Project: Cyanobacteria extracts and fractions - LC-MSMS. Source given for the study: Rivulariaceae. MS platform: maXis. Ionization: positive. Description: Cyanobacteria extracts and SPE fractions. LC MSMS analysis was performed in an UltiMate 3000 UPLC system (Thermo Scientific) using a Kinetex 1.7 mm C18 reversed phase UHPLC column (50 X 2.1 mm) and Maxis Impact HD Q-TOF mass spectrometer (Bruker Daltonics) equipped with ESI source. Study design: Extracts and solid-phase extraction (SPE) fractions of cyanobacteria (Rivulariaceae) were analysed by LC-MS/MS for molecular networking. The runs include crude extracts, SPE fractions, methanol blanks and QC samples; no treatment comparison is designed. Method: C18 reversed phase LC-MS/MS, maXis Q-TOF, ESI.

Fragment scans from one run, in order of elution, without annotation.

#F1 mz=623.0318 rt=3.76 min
质荷比       相对强度 %
-------------------
623.032   100
540.004   78
477.985   28
558.014   23
393.963   18
475.988   18
455.983   13
415.966   12
413.970   10
331.944   10
541.008   9
351.952   7
289.930   5
457.979   5

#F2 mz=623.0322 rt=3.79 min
质荷比       相对强度 %
-------------------
623.032   100
540.004   93
477.984   34
558.016   29
393.962   20
475.988   18
455.983   18
415.966   13
413.971   11
331.943   11
541.007   10
351.950   7
289.931   7
457.978   6

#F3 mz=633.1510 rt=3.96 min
质荷比       相对强度 %
-------------------
633.148   100
480.871   4

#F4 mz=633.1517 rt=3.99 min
质荷比       相对强度 %
-------------------
633.149   100
622.032   6
388.880   4
203.032   4
502.960   4

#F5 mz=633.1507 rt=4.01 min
质荷比       相对强度 %
-------------------
633.151   100
622.036   7
496.797   6
436.980   6
480.832   6
262.906   5
466.881   5

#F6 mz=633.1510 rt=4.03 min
质荷比       相对强度 %
-------------------
633.150   100
309.235   4

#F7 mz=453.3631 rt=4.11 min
质荷比       相对强度 %
-------------------
210.166   100
227.193   32
211.170   23
418.335   9
163.122   5
228.196   4

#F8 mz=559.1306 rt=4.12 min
质荷比       相对强度 %
-------------------
559.131   100
188.900   6
366.870   5
220.915   4
211.967   4
403.132   4

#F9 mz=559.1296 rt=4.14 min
质荷比       相对强度 %
-------------------
559.129   100
256.890   4
90.944    4

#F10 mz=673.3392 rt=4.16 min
质荷比       相对强度 %
-------------------
673.340   100
511.285   11
512.286   3
437.184   1
622.024   1

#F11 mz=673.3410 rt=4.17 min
质荷比       相对强度 %
-------------------
673.342   100
511.286   13
512.289   4
347.086   2
158.939   1
188.895   1
330.842   1
513.281   1
551.371   1

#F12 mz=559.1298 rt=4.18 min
质荷比       相对强度 %
-------------------
559.129   100
214.897   6
204.961   5
224.918   4
316.905   4
136.889   4
292.110   4

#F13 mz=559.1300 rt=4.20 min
质荷比       相对强度 %
-------------------
559.129   100
424.833   4
288.909   4

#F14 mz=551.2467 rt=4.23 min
质荷比       相对强度 %
-------------------
325.224   100
326.226   16
551.249   13
248.986   9
341.040   7
148.997   5
212.964   4

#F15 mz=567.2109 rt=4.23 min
质荷比       相对强度 %
-------------------
567.212   100
282.964   29
300.978   28
264.953   20
303.169   19
200.988   11
341.190   7
375.018   7
246.943   7
285.165   7
228.932   6
507.196   6
182.975   6
357.010   6

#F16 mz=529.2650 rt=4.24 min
质荷比       相对强度 %
-------------------
285.228   100
211.187   69
95.054    21
286.232   16
229.199   15
212.190   12
109.070   10
137.104   7
85.068    6
303.238   6
193.175   6
123.088   6

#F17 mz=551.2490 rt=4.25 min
质荷比       相对强度 %
-------------------
325.224   100
326.227   25
551.248   11
248.984   11
341.038   11
367.234   7
414.332   6
321.202   5
356.971   5
148.994   4

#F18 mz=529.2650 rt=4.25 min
质荷比       相对强度 %
-------------------
285.229   100
211.187   37
286.232   21
190.981   17
193.175   15
212.191   10
95.054    9
83.050    8
303.239   7
71.049    7
417.166   7
123.090   7
109.069   6
194.180   6

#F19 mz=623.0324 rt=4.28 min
质荷比       相对强度 %
-------------------
623.032   100
540.004   96
477.984   39
558.015   33
393.964   23
475.990   22
413.971   18
455.983   17
415.966   13
331.943   13
541.005   12
351.950   8
457.978   7
289.929   6

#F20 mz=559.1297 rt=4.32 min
质荷比       相对强度 %
-------------------
559.128   100
292.863   6
130.973   6
379.993   5
162.896   5

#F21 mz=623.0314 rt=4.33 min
质荷比       相对强度 %
-------------------
623.032   100
540.003   84
477.985   31
558.015   29
393.963   19
455.983   18
475.989   16
413.970   11
331.944   10
415.966   9
541.004   9
351.951   7
289.929   6
329.947   5

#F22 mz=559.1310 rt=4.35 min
质荷比       相对强度 %
-------------------
559.130   100
238.207   5
360.856   5
288.915   4
162.947   4

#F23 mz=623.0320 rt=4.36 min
质荷比       相对强度 %
-------------------
623.031   100
540.003   90
477.985   33
558.014   28
475.990   21
393.963   20
455.983   17
413.970   15
415.966   11
331.943   11
351.951   9
541.005   8
457.978   6
289.930   5

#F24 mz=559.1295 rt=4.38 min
质荷比       相对强度 %
-------------------
559.128   100
436.840   6
368.967   6
401.003   6
136.950   5
290.919   5
515.268   5
298.879   5
485.463   5

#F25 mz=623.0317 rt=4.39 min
质荷比       相对强度 %
-------------------
623.032   100
540.004   82
477.985   33
558.015   27
393.963   17
475.990   17
455.982   15
413.971   11
415.965   11
541.004   9
331.943   7
351.949   7
457.978   6
289.932   5

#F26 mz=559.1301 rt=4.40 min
质荷比       相对强度 %
-------------------
559.129   100
220.920   6
384.851   5
128.926   5
288.907   5

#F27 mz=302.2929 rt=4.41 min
质荷比       相对强度 %
-------------------
302.293   100
284.282   13
106.055   10
88.041    8
130.976   5
84.925    4
107.062   3
258.273   3
132.902   3
176.931   2
285.292   2
102.059   2
149.072   2

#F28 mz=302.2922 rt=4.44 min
质荷比       相对强度 %
-------------------
302.293   100
284.282   18
106.055   8
88.041    7
158.904   7
130.973   5
84.928    4
162.953   3
240.250   3
70.027    3
102.060   3
105.036   3
258.269   3
280.920   3

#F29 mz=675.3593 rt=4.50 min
质荷比       相对强度 %
-------------------
675.359   100
513.304   12
514.296   4
347.084   2
547.063   2
256.894   2

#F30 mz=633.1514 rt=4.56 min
质荷比       相对强度 %
-------------------
633.149   100
474.610   3

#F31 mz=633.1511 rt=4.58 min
质荷比       相对强度 %
-------------------
633.152   100
500.757   4
162.934   4
420.860   3

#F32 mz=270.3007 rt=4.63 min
质荷比       相对强度 %
-------------------
270.302   100
186.201   35
187.206   3
184.187   2
186.904   2

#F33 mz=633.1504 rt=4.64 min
质荷比       相对强度 %
-------------------
633.151   100
357.140   10
499.101   6
148.998   6
425.866   5
451.074   5
527.120   5

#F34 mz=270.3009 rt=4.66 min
质荷比       相对强度 %
-------------------
270.300   100
186.200   26
102.097   4
187.203   3
184.185   2

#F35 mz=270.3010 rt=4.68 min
质荷比       相对强度 %
-------------------
270.302   100
186.200   35
187.203   4
184.185   3
102.097   2
160.900   2

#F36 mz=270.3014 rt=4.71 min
质荷比       相对强度 %
-------------------
270.301   100
186.200   20
102.096   4
84.927    3
170.934   3
187.204   2
158.903   2
158.167   2
152.959   1
74.896    1
184.185   1
83.052    1

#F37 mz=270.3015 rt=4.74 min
质荷比       相对强度 %
-------------------
270.302   100
186.201   21
184.186   4
160.903   4
158.170   4
188.946   3
84.926    3
170.932   3
102.095   2
148.989   2
189.092   2
161.110   2

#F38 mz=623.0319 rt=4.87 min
质荷比       相对强度 %
-------------------
623.033   100
540.004   90
477.985   38
558.015   27
393.964   19
475.990   19
455.982   17
413.970   13
415.967   12
541.006   9
331.943   9
351.950   7
289.930   6
457.976   5

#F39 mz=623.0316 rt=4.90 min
质荷比       相对强度 %
-------------------
623.032   100
540.004   93
477.985   34
558.015   32
475.989   20
393.964   19
455.982   17
413.971   13
415.966   13
541.007   12
351.951   9
331.944   9
289.929   6
457.978   5

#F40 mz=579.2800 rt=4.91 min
质荷比       相对强度 %
-------------------
353.257   100
354.260   22
248.988   12
579.278   12
230.975   6
341.037   5

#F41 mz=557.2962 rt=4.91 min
质荷比       相对强度 %
-------------------
313.263   100
239.222   60
314.265   37
95.055    19
257.234   12
240.224   11
331.271   10
190.980   8
275.239   8
221.211   8
85.067    7
109.070   7
123.089   7
137.105   7

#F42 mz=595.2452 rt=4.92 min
质荷比       相对强度 %
-------------------
595.245   100
300.979   25
264.952   19
331.201   14
282.968   12
313.196   9
200.988   9
369.230   7
355.068   5
350.217   5
167.033   5
265.956   5
351.204   5
182.974   5

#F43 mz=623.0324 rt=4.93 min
质荷比       相对强度 %
-------------------
623.032   100
540.005   93
558.015   33
477.985   33
393.962   22
475.989   21
455.982   18
413.972   15
415.965   14
541.007   10
331.942   10
289.929   7
351.952   7
457.977   7

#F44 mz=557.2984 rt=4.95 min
质荷比       相对强度 %
-------------------
313.262   100
239.218   40
412.502   14
314.265   14
224.920   12
302.007   12
149.104   11

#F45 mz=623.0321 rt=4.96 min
质荷比       相对强度 %
-------------------
623.033   100
540.004   81
477.985   31
558.016   28
475.989   19
393.963   18
455.983   16
415.966   12
331.943   10
413.971   10
541.006   10
289.930   6
351.950   6
457.978   4

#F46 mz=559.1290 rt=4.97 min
质荷比       相对强度 %
-------------------
559.128   100
313.259   19
239.218   15
326.842   7
314.262   6
371.150   6
298.881   6
366.875   5

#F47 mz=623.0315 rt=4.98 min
质荷比       相对强度 %
-------------------
623.032   100
540.003   89
477.985   35
558.016   31
475.990   21
455.983   19
393.963   18
413.970   13
415.965   12
331.944   11
541.004   10
351.951   7
457.978   7
289.930   6

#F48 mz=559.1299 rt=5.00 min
质荷比       相对强度 %
-------------------
559.130   100
371.156   21
313.268   18
218.984   5
477.158   5
497.156   5
529.152   5
479.155   5

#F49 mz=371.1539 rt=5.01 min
质荷比       相对强度 %
-------------------
371.154   100
284.995   20
266.984   10
331.944   8
97.960    7
309.942   7
281.034   6
268.971   6
299.053   6
297.976   5
243.917   5
247.918   5
229.904   5
167.032   5

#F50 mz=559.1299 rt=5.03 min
质荷比       相对强度 %
-------------------
559.129   100
371.154   28
479.194   9
313.265   7
372.155   7
511.136   6
389.173   6
529.143   6
419.177   5
343.012   5
220.917   5
242.942   5

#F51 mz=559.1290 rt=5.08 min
质荷比       相对强度 %
-------------------
559.131   100
371.157   12
479.172   10
477.106   6
511.149   6
419.172   5
461.164   5
280.933   5
395.981   5
434.831   5
458.962   4

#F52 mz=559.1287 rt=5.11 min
质荷比       相对强度 %
-------------------
559.130   100
220.914   6
371.151   4
371.200   4

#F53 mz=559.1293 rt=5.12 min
质荷比       相对强度 %
-------------------
559.132   100
162.899   8
224.912   6
301.094   5
225.041   5
290.930   5
144.996   4
313.254   4
404.400   4

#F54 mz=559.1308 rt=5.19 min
质荷比       相对强度 %
-------------------
559.128   100
371.155   8
372.156   6
428.845   5

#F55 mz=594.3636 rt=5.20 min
质荷比       相对强度 %
-------------------
190.051   100
144.039   77
130.022   41
594.366   32
134.053   21
116.040   17
162.055   16
191.052   8
145.041   8
172.039   7
194.917   6
534.341   6
470.842   6
282.108   6

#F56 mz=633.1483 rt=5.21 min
质荷比       相对强度 %
-------------------
633.148   100
466.851   4

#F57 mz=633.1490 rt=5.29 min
质荷比       相对强度 %
-------------------
633.147   100
162.890   6
143.897   5
488.083   5

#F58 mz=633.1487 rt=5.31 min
质荷比       相对强度 %
-------------------
633.149   100
499.234   7
387.212   6
220.030   5
369.201   5
184.010   5
455.236   5
394.861   4
249.976   4

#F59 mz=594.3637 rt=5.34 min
质荷比       相对强度 %
-------------------
190.050   100
144.040   97
134.054   86
130.022   52
594.363   49
282.103   16
116.040   15
191.053   11
592.320   11
592.823   9
162.054   8
145.043   7
146.044   5
74.023    5

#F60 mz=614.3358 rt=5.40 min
质荷比       相对强度 %
-------------------
614.334   100
144.048   11
355.061   8
611.334   7
356.060   7
595.589   7
105.042   7
610.694   6
611.029   6
595.843   6
121.038   5
595.120   5
166.066   4
535.123   4

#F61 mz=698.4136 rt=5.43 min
质荷比       相对强度 %
-------------------
698.412   100
696.408   8
133.057   7
696.742   6
177.092   5
385.172   5
451.222   5
188.084   5
696.065   4
166.069   3
291.220   3
85.067    3
226.935   2
144.051   2

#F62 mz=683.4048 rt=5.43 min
质荷比       相对强度 %
-------------------
683.400   100
177.091   7
681.389   6
681.727   6
133.058   6
166.067   5
520.171   3
554.171   3
519.169   3
639.708   3
385.172   3
210.100   3
407.198   3
89.027    2

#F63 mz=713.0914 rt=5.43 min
质荷比       相对强度 %
-------------------
713.089   100
166.067   9
710.166   7
710.750   6
711.092   6
133.059   5
668.737   4
385.170   4
669.056   4
407.194   4
711.169   4
393.207   3
711.434   3
89.026    3

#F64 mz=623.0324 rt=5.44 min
质荷比       相对强度 %
-------------------
623.032   100
540.004   96
477.986   37
558.015   32
393.963   25
475.990   22
455.982   18
415.966   15
413.970   14
541.008   11
331.944   11
351.951   8
289.931   7
395.959   5

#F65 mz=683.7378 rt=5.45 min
质荷比       相对强度 %
-------------------
683.734   100
681.725   9
681.393   7
166.067   7
133.059   5
177.090   3
451.221   3
146.068   3
639.366   3
385.173   2
495.253   2
674.053   2
188.083   2
639.713   2

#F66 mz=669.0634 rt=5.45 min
质荷比       相对强度 %
-------------------
669.060   100
133.059   6
666.712   5
667.056   4
667.393   3
624.696   3
166.067   3
291.217   2
625.029   2
177.090   2
495.257   2
622.027   2
626.034   2
451.225   1

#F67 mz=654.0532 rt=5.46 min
质荷比       相对强度 %
-------------------
654.051   100
652.048   8
652.380   5
133.059   3
89.025    3
610.022   3
610.691   3
165.068   2
385.174   2
177.090   2
451.224   2
144.050   2
333.212   2
407.192   2

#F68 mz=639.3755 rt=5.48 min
质荷比       相对强度 %
-------------------
639.374   100
637.373   8
637.703   8
556.192   6
133.059   4
549.353   3
636.151   3
166.067   3
557.192   3
221.119   3
247.188   3
385.170   3
539.187   3
495.254   3

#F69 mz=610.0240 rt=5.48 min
质荷比       相对强度 %
-------------------
610.022   100
608.017   9
608.354   8
133.058   3
355.059   3
451.227   2
177.090   2
495.252   2
89.026    2
247.184   2
124.052   2
166.067   2
371.097   1
218.109   1

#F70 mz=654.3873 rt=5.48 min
质荷比       相对强度 %
-------------------
654.384   100
610.364   8
610.023   7
89.026    6
652.044   6
385.172   5
652.376   5
495.251   5
339.181   4
652.712   4
610.698   3
204.081   3
456.987   2
85.067    2

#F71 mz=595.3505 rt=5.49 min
质荷比       相对强度 %
-------------------
595.345   100
593.342   9
593.676   8
133.058   5
177.090   4
451.227   3
407.200   2
385.171   2
89.026    2
124.053   2
121.035   2
291.220   2
262.903   2
437.236   2

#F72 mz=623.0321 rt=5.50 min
质荷比       相对强度 %
-------------------
623.031   100
540.004   89
477.984   34
558.015   31
475.988   19
393.964   19
455.981   18
415.967   12
413.969   12
541.006   10
331.943   9
289.929   7
351.951   7
457.978   6

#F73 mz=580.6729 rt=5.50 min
质荷比       相对强度 %
-------------------
580.671   100
301.130   25
578.360   22
578.867   17
578.665   15
578.997   13
133.059   7
385.185   5
121.036   5
302.130   3
144.050   3
451.216   3
166.064   3
291.226   2

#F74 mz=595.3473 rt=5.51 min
质荷比       相对强度 %
-------------------
595.347   100
593.678   21
592.411   8
593.343   8
133.058   8
177.091   4
551.321   3
495.260   3
355.059   3
593.405   3
282.989   3
592.311   3
165.071   3
385.170   3

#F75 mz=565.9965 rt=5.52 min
质荷比       相对强度 %
-------------------
565.996   100
563.990   13
564.326   11
166.068   6
177.088   6
102.038   5
298.888   4
291.221   4
133.057   4
551.296   3
155.075   2
534.840   2
562.837   2
495.029   2

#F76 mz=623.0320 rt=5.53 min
质荷比       相对强度 %
-------------------
623.032   100
540.004   87
477.985   33
558.016   27
475.989   20
393.964   18
455.984   17
413.969   13
415.967   11
331.943   10
541.008   9
351.952   7
289.930   6
457.979   6

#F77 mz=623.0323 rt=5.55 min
质荷比       相对强度 %
-------------------
623.032   100
540.004   91
477.985   33
558.014   29
393.965   21
475.989   21
455.983   17
413.971   14
415.967   11
541.007   10
331.944   9
289.930   7
351.948   7
457.980   6

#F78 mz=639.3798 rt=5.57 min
质荷比       相对强度 %
-------------------
639.379   100
549.355   18
636.150   16
637.143   13
467.147   5
149.074   5
385.167   5
407.188   4
177.089   4
636.377   4
188.090   4

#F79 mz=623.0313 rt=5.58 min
质荷比       相对强度 %
-------------------
623.032   100
540.003   92
477.985   34
558.014   30
393.963   21
475.991   20
455.982   16
413.970   14
415.967   13
331.943   12
541.007   11
351.950   8
289.932   7
457.979   6

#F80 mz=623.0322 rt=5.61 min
质荷比       相对强度 %
-------------------
623.031   100
540.004   79
477.985   30
558.014   25
475.988   17
393.963   17
455.983   15
415.966   11
541.005   10
413.969   9
331.943   8
351.950   7
289.931   6
457.979   5

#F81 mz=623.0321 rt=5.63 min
质荷比       相对强度 %
-------------------
623.032   100
540.005   94
477.985   33
558.014   29
475.989   22
393.963   22
455.984   17
413.971   13
415.966   13
331.944   11
541.007   9
351.952   7
289.930   7
457.977   7

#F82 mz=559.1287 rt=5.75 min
质荷比       相对强度 %
-------------------
559.128   100
231.095   4

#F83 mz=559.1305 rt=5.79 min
质荷比       相对强度 %
-------------------
559.131   100
331.205   8
556.850   7

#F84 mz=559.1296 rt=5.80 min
质荷比       相对强度 %
-------------------
559.132   100
288.905   8
328.885   5
556.625   5
99.961    4
181.015   4

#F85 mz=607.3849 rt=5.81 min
质荷比       相对强度 %
-------------------
607.385   100
605.426   9
605.394   7
605.233   6
352.838   5
371.098   4
576.156   4
252.974   3
200.932   3
577.152   3
309.976   3

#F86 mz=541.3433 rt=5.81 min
质荷比       相对强度 %
-------------------
541.343   100
538.336   4
355.061   4
538.835   3
356.057   3
442.854   2
357.069   2
225.044   2
200.937   2
515.979   2
371.090   2
404.912   2
199.106   2

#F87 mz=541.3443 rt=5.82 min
质荷比       相对强度 %
-------------------
541.342   100
538.333   6
356.058   3
292.857   2
355.062   2
538.833   2
200.932   2
262.906   2
285.016   2

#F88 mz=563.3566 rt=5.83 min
质荷比       相对强度 %
-------------------
563.357   100
561.130   20
560.127   14
561.396   7
226.932   2
384.984   2
133.056   2
87.009    2
366.867   2
207.079   2
533.131   2
398.828   2

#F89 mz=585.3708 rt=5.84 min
质荷比       相对强度 %
-------------------
585.370   100
558.015   5
262.910   3
582.358   2
438.846   2
437.214   2

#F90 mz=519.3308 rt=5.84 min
质荷比       相对强度 %
-------------------
519.329   100
517.358   5
516.324   4
324.885   3
133.059   2
485.353   2
366.834   2
126.004   2

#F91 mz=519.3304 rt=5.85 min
质荷比       相对强度 %
-------------------
519.328   100
133.061   3
516.332   3
517.364   2
463.175   2
386.169   2
166.073   2
